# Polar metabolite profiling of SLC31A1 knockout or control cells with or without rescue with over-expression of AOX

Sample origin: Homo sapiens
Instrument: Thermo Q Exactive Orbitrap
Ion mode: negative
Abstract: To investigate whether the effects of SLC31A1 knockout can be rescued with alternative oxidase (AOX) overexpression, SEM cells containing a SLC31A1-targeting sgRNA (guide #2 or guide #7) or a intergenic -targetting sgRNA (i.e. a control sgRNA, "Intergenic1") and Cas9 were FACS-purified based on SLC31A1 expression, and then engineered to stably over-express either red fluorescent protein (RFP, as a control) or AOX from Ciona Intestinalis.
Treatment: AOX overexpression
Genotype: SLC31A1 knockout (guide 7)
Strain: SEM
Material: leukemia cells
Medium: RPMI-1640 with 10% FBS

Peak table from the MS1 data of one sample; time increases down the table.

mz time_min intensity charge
491.105 12.05 8.8e4 -
185.009 12.05 2.1e5 -
153.947 12.05 2.1e5 -
357.047 12.05 1.4e5 1
112.012 12.05 1.2e5 -
539.126 12.05 8.6e4 -
469.084 12.07 2.4e5 1
99.009 12.08 7.2e5 -
112.988 12.08 2.9e5 -
274.057 12.08 1.2e5 -
112.004 12.08 7.2e4 -
226.018 12.10 5.3e5 -
212.003 12.10 4.9e5 -
171.988 12.10 1.0e5 -
369.000 12.10 9.5e4 -
142.015 12.10 9.2e4 -
177.997 12.10 7.6e4 -
338.045 12.13 2.7e5 1
263.041 12.13 2.1e5 -
237.026 12.13 1.8e5 -
485.023 12.13 1.4e5 1
535.095 12.13 8.8e4 -
173.009 12.15 1.5e6 1
189.021 12.15 2.1e5 -
71.014 12.15 1.9e5 -
247.046 12.15 1.6e5 -
169.008 12.15 8.6e4 -
289.057 12.15 8.3e4 -
287.041 12.17 1.7e5 -
461.058 12.18 9.1e5 1
153.991 12.18 2.3e5 -
362.042 12.20 9.3e5 -
304.079 12.20 6.1e5 1
421.044 12.20 4.4e5 1
435.079 12.20 2.9e5 -
286.068 12.20 2.0e5 1
337.059 12.20 1.2e5 -
420.048 12.20 1.2e5 -
288.036 12.20 1.0e5 -
385.063 12.20 1.0e5 -
